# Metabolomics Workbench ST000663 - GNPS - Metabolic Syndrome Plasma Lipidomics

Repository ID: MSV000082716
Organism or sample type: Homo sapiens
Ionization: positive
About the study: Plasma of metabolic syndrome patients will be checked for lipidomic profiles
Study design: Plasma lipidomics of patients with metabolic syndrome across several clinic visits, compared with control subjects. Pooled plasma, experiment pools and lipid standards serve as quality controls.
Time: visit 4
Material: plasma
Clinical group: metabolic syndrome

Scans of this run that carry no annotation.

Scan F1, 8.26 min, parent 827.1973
184.072 469
614.631 21
632.615 38
632.636 25
654.612 175
655.619 151
778.607 358
779.605 248
797.641 44
798.668 36
815.696 999
816.698 739

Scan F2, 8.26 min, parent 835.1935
184.074 96
346.013 76
392.388 260
518.851 141
519.357 132
614.623 701
615.622 370
632.632 775
633.633 579
764.576 82
765.571 80
776.091 83
794.575 522
795.556 123
805.140 347
805.635 999
816.664 85
832.499 147

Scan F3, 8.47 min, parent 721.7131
264.268 229
314.139 59
321.209 66
323.229 81
369.346 85
392.286 58
404.321 46
422.322 69
423.332 56
580.526 128
586.581 66
604.599 999
622.591 61
622.615 61
622.627 124
630.610 111
661.504 370
721.713 441

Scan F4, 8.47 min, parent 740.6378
59.064 41
118.085 15
119.029 108
155.106 17
333.307 34
350.339 34
350.349 17
439.335 39
467.372 550
495.408 31
551.494 132
551.515 55
740.631 999

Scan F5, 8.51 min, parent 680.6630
59.063 128
264.270 16
381.299 26
383.313 47
407.318 52
409.330 24
435.349 18
439.203 18
463.388 22
495.264 65
547.461 25
551.324 67
575.501 81
604.604 40
607.389 101
663.451 276
663.567 16
680.662 999

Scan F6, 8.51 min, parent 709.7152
59.065 25
60.062 11
88.114 505
250.251 14
264.269 86
282.282 27
586.598 13
604.598 224
622.606 87
630.608 18
632.631 13
648.625 18
709.712 999

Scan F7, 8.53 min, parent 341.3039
57.074 39
71.089 38
91.055 54
122.105 13
152.061 147
159.020 14
160.989 43
165.073 139
228.091 69
229.030 52
285.270 58
341.300 999

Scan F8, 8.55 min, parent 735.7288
88.114 390
184.071 27
264.269 61
282.275 20
328.082 11
339.294 18
419.291 21
437.311 25
447.319 28
612.603 18
630.611 263
636.625 30
648.584 11
648.623 90
718.548 35
735.726 999

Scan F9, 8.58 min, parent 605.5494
83.087 27
97.103 20
210.157 10
215.119 10
236.236 48
236.246 15
237.239 79
254.252 11
265.259 22
265.279 27
267.263 5
508.439 30
605.545 999

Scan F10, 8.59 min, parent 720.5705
88.113 145
149.022 200
167.118 99
184.073 157
205.072 83
313.137 204
369.348 185
391.295 343
579.512 139
579.538 999
642.552 146

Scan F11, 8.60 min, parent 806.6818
184.073 206
414.272 46
415.210 50
416.209 42
430.337 64
432.352 94
507.394 116
533.419 141
535.438 67
575.497 118
589.459 45
623.503 41
699.299 98
744.548 67
746.595 999
747.498 157
789.663 69
806.683 785

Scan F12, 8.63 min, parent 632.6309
262.253 18
263.259 14
264.258 12
266.283 214
268.297 17
284.293 39
349.346 7
366.372 16
614.618 268
630.614 6
632.628 999

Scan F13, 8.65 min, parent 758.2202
147.065 11
149.044 12
207.031 8
221.082 36
225.044 8
267.003 10
281.051 142
295.098 18
299.064 33
326.966 15
341.019 80
355.066 49
359.025 12
415.035 63
429.087 97
475.001 8
503.104 143
758.217 999

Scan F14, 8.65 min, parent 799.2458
59.063 110
167.039 10
184.079 41
337.267 21
391.283 108
799.242 999

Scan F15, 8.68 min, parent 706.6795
59.063 101
333.283 75
339.285 81
385.342 119
407.317 134
409.331 161
411.349 81
433.324 101
435.351 91
461.361 102
519.435 55
547.467 550
601.519 71
607.638 55
671.550 130
671.575 79
689.571 269
706.676 999

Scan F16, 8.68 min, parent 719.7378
88.113 423
184.068 40
266.279 36
333.211 109
369.355 14
370.351 43
578.507 18
589.449 90
632.608 56
632.626 206
633.625 56
660.620 38
684.601 39
702.544 158
719.737 999

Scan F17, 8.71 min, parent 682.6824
59.063 105
264.267 149
265.268 85
369.353 90
496.264 77
497.264 139
552.323 68
553.324 84
601.608 68
608.416 153
609.389 264
618.613 82
619.620 677
637.630 246
647.572 67
664.633 142
665.450 730
682.681 999

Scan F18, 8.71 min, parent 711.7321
88.113 30
219.174 26
311.162 44
312.165 32
522.400 55
576.445 34
577.457 69
578.462 356
633.521 99
634.523 999
711.731 58

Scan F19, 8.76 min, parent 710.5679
255.101 28
311.166 153
395.290 98
521.400 67
575.448 126
577.436 56
577.468 402
633.520 999
669.235 234
669.287 60
710.562 308

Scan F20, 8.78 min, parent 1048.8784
413.274 89
657.595 28
658.610 999
658.661 23
1048.879 706

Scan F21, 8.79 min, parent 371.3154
59.064 66
129.053 32
134.108 66
166.953 147
184.963 116
268.974 999

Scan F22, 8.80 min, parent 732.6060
184.075 95
359.284 26
361.313 36
433.325 32
435.349 192
437.359 55
459.351 59
461.356 99
515.406 19
521.478 32
545.429 19
545.461 58
573.485 515
579.533 20
693.392 29
697.577 44
715.584 133
732.607 999

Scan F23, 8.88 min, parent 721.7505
59.064 158
88.113 184
102.129 305
369.352 533
370.355 666
424.346 131
450.352 200
520.443 261
562.489 146
579.524 153
580.534 620
634.656 232
658.659 91
676.646 123
686.600 130
704.564 244
704.599 132
721.742 999

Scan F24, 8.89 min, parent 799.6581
59.063 17
149.022 164
150.026 33
167.033 41
184.071 60
261.146 37
279.157 52
280.163 32
391.282 403
392.286 376
408.312 12
409.313 24
695.623 20
712.618 17
739.534 20
739.548 25
772.517 22
799.646 999

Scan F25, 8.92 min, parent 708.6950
59.063 124
264.267 19
409.330 58
411.346 89
435.347 74
437.360 28
463.377 29
465.392 8
491.406 14
519.438 14
521.456 9
547.469 20
575.499 92
603.533 25
632.629 58
650.641 11
706.425 10
708.694 999

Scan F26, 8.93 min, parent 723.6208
59.063 215
88.112 44
264.264 115
264.280 77
579.354 227
632.628 999
650.638 331
706.461 125
706.511 939
723.625 186

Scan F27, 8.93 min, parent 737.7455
88.114 394
264.269 49
282.280 9
614.621 25
632.631 253
650.643 110
737.747 999

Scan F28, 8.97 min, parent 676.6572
252.268 24
262.251 42
264.268 199
280.302 21
282.279 23
290.279 32
292.299 164
310.317 25
608.635 27
640.635 125
656.640 59
658.644 999
676.650 515

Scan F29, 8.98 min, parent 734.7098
184.073 162
435.344 365
437.361 999
439.371 124
463.374 625
465.387 71
489.391 179
491.411 280
517.430 87
519.435 149
545.452 280
547.470 187
551.482 91
551.495 115
573.485 538
601.517 476
717.596 255
717.666 90

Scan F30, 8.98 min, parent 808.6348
184.071 110
432.352 87
450.359 65
521.452 32
625.518 44
746.540 21
748.606 999
749.500 36

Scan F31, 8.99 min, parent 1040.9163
264.269 63
614.624 61
632.631 999
650.642 459
731.493 23
1040.913 28

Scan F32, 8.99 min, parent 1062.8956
413.263 116
672.623 999
1045.842 51
1062.893 438

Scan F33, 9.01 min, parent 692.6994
59.063 184
307.266 76
339.282 45
339.295 44
342.967 23
368.395 21
393.335 69
414.278 16
577.514 37
611.260 19
632.615 20
634.644 51
657.578 138
674.646 124
674.685 34
675.514 27
675.574 32
692.698 999

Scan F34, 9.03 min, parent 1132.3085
281.042 110
355.064 465
356.066 261
357.065 141
357.079 94
371.102 999
372.105 500
373.092 405
429.091 401
430.096 243
431.093 129
445.124 581
446.121 345
447.115 402
504.104 140
505.112 112
519.115 85
521.149 97

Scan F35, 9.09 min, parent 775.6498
59.063 106
184.074 135
185.077 21
207.029 22
221.085 42
223.085 21
295.101 59
297.101 43
298.104 20
370.124 13
371.116 14
445.206 76
445.234 14
670.652 30
715.456 235
757.527 22
757.561 225
775.648 999

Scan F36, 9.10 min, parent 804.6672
88.114 124
184.071 41
413.264 224
414.269 217
493.421 173
495.443 87
521.451 81
531.401 41
547.474 32
573.485 146
575.501 365
577.515 43
601.511 66
603.538 32
621.490 54
745.491 49
787.656 38
804.671 999

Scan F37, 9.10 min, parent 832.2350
184.069 9
221.083 41
267.001 13
281.052 69
295.106 9
299.059 18
341.019 29
355.068 241
415.038 27
429.091 52
489.057 12
503.105 38
520.446 12
577.117 30
600.509 26
814.638 9
815.203 22
832.231 999

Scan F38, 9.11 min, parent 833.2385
184.073 86
221.086 26
281.051 40
282.049 22
285.004 11
299.065 18
355.068 134
356.070 106
415.035 19
416.034 13
429.085 21
430.096 27
503.098 11
504.108 19
578.129 14
772.613 18
815.699 16
833.237 999

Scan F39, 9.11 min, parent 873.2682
59.063 66
184.075 719
551.465 201
575.517 51
785.568 519
786.594 698
840.667 62
854.730 999
855.688 271
855.722 489

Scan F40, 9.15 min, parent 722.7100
59.063 121
369.350 186
423.350 50
425.365 63
449.363 49
451.376 53
463.370 47
477.394 27
521.450 112
535.459 30
563.509 25
575.495 32
581.548 38
607.550 27
646.653 26
671.580 58
704.694 31
722.711 999

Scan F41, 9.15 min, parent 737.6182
194.991 31
297.147 32
353.211 35
450.296 113
464.354 32
507.384 58
535.426 68
563.451 79
577.514 53
578.522 49
579.548 53
619.503 801
619.545 27
702.570 117
720.512 59
720.589 59
720.619 54
737.618 999

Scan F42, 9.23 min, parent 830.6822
88.114 69
184.073 75
311.252 45
519.437 126
521.459 235
549.471 53
571.475 18
573.480 100
575.507 82
585.448 43
587.473 18
599.504 239
601.515 98
601.532 43
723.336 27
813.644 70
813.670 29
830.691 999

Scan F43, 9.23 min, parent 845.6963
184.074 134
548.350 22
549.396 57
758.563 999
787.592 60
787.620 26
827.681 274
827.735 22
828.583 26
828.669 53
845.695 861

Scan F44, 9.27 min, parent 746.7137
88.117 80
102.128 386
161.136 104
184.074 554
427.357 397
445.354 180
473.343 93
473.356 209
501.391 215
501.412 95
523.469 648
523.511 146
660.648 329
711.601 138
711.630 439
728.601 58
729.712 115
746.718 999

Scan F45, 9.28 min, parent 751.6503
59.062 106
88.113 138
89.119 24
163.073 20
164.081 27
243.097 13
257.116 74
343.156 41
501.402 25
552.514 13
563.477 7
577.455 100
577.495 27
633.516 137
691.230 22
716.604 33
751.647 999

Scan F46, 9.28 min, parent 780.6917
88.113 169
102.129 93
184.072 43
257.118 107
299.157 31
495.440 85
507.403 44
521.448 81
523.467 94
549.488 208
551.500 160
577.462 130
577.517 999
597.479 56
633.529 187
721.474 81
745.613 188
763.636 122

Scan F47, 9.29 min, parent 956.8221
88.113 75
265.257 14
429.372 137
429.409 27
445.372 14
445.382 9
577.526 34
605.550 11
645.498 43
647.478 22
647.509 75
807.349 18
852.637 13
896.548 32
896.675 19
939.718 66
953.801 27
956.820 999

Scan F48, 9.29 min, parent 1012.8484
88.112 28
91.962 20
347.989 40
429.373 649
430.372 55
431.383 22
445.382 34
446.379 45
483.889 47
487.414 53
977.681 33
977.728 17
995.698 118
1012.837 999

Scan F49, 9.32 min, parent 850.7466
184.073 214
537.487 141
547.348 142
549.487 171
551.464 452
563.462 173
577.474 204
577.527 379
591.489 206
591.516 230
763.590 235
763.631 201
768.631 168
799.615 360
815.481 208
815.661 999
817.630 277
833.665 583

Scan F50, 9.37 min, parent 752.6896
59.063 121
88.079 36
88.113 999
149.134 32
392.294 128
455.400 166
480.417 142
481.426 57
491.416 86
508.434 29
549.497 91
611.534 224
619.509 129
717.596 69

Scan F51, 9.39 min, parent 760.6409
184.073 604
185.080 27
461.355 98
487.376 226
523.469 29
549.474 26
549.501 29
575.493 73
575.516 31
577.515 999
743.628 25
758.164 27
760.637 998

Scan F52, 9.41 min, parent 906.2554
73.047 5
207.030 10
221.085 24
281.051 27
295.100 18
299.057 8
341.015 41
355.068 128
415.037 12
429.086 205
489.056 7
503.105 18
651.131 7
889.218 7
889.243 7
893.693 6
893.727 8
906.255 999

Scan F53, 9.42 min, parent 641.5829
147.112 54
151.147 55
161.135 188
219.209 22
243.220 46
369.347 999
606.577 36

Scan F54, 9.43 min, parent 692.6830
261.280 24
264.267 45
266.280 33
278.284 175
292.298 55
296.286 39
301.136 26
320.329 36
369.356 81
577.515 150
581.215 48
656.673 134
657.641 38
674.676 999
674.750 39
675.530 65
684.807 39

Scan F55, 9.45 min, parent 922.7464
428.361 208
444.379 62
445.375 221
457.372 168
460.374 122
462.392 108
515.411 166
827.685 70
827.725 40
828.688 280
834.613 40
845.685 105
862.627 41
887.696 403
887.726 194
890.760 401
905.701 52
922.745 999

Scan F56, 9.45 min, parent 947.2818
59.064 268
88.109 31
88.118 93
102.125 101
738.955 361
947.284 999

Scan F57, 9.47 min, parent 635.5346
88.115 76
256.103 43
267.190 22
635.528 999

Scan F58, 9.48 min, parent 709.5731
242.095 65
341.207 357
369.352 377
370.348 510
411.370 28
620.504 999
620.534 67
668.231 72
674.590 181

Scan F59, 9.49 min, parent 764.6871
102.128 231
464.378 18
465.384 26
466.391 13
490.400 15
491.401 24
495.438 14
519.432 19
523.460 14
547.465 13
576.504 24
577.493 13
577.517 37
579.530 123
604.546 21
605.533 28
747.587 18
764.679 999

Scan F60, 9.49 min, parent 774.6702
88.114 152
184.071 192
477.389 60
492.487 50
493.440 30
501.359 61
518.492 52
520.497 73
535.472 32
537.477 53
551.509 43
561.478 32
573.486 109
579.529 33
587.519 44
591.531 98
756.546 383
774.666 999

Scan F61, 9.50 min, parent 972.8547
88.114 55
102.127 66
313.274 36
353.225 48
355.287 52
383.239 74
409.330 35
439.381 42
467.372 241
775.552 72
847.538 60
865.561 56
877.591 102
937.692 95
954.795 42
955.755 170
970.738 43
972.855 999

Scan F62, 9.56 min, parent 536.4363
119.083 71
133.102 87
143.084 88
145.098 59
157.103 57
183.118 62
185.135 75
197.136 133
209.129 57
223.149 73
269.223 70
281.047 247
299.071 51
346.263 49
361.285 50
444.369 163
444.399 110
536.437 999

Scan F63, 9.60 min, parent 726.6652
88.113 50
211.204 10
313.267 7
326.307 7
367.211 8
439.379 56
453.393 272
467.408 221
481.425 184
495.438 66
509.452 173
523.463 20
523.479 53
537.485 188
551.491 10
565.481 7
565.533 7
726.661 999

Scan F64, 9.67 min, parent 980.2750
207.032 7
221.083 36
281.050 60
295.103 12
299.062 20
341.018 35
355.070 85
369.123 13
415.035 23
429.086 118
489.055 9
503.106 102
577.114 6
651.143 7
963.238 16
963.281 7
963.718 16
980.275 999

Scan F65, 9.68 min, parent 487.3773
88.114 120
149.099 58
157.101 80
165.091 282
177.089 64
189.087 44
189.100 44
203.107 261
217.123 70
219.137 141
427.333 66
427.351 388
427.366 99
445.374 600
487.373 999

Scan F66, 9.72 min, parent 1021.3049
59.063 51
102.130 21
262.258 8
919.802 22
971.793 13
985.738 8
1021.296 999

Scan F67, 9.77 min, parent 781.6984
59.064 111
184.067 19
482.420 21
483.434 44
484.429 25
507.437 39
509.441 20
522.428 18
535.476 22
536.456 31
564.499 23
598.478 21
721.469 21
722.491 36
746.617 92
746.667 26
764.679 21
781.695 999

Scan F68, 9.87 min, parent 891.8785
88.114 168
116.144 67
577.508 108
578.522 211
580.533 70
591.498 111
592.496 156
602.525 99
604.518 93
618.518 145
786.766 114
804.769 119
809.641 92
873.691 86
874.686 65
874.733 309
874.828 71
891.881 999

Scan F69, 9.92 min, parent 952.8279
60.083 9
88.112 16
102.128 320
599.487 10
599.512 15
599.548 8
603.541 10
627.470 8
647.511 22
831.720 12
863.524 9
863.588 28
935.689 52
935.746 26
935.799 33
949.737 7
952.822 999

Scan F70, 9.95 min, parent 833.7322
59.063 49
285.240 23
519.435 125
521.452 181
523.469 66
534.436 12
545.451 135
547.465 165
549.485 29
553.478 23
562.490 19
573.483 164
575.503 133
576.500 21
577.526 13
601.516 104
816.769 20
833.723 999

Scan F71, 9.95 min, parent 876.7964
74.099 12
88.113 47
102.128 326
551.499 72
563.514 23
565.506 13
575.500 76
577.487 21
577.513 24
589.510 41
601.510 21
603.534 30
789.605 35
789.638 17
841.706 35
859.677 23
859.710 12
876.788 999

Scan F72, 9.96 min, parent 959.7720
59.062 36
88.112 123
521.466 22
545.443 22
573.490 34
597.481 23
612.490 23
839.647 20
874.712 70
899.663 999
900.690 28
959.771 650

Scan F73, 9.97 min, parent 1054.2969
184.075 48
185.075 15
221.080 20
221.094 9
281.049 39
295.097 15
299.053 9
341.014 16
355.067 116
369.119 9
415.031 14
429.083 60
503.103 59
577.141 13
797.686 11
1037.256 13
1050.909 18
1054.288 999

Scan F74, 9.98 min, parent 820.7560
520.442 300
521.450 548
522.458 798
523.462 928
524.473 523
525.475 508
545.456 228
546.457 820
547.462 999
548.474 482
549.476 561
574.489 625
575.492 906
576.503 369
577.507 480
602.520 171
603.523 317
803.696 545
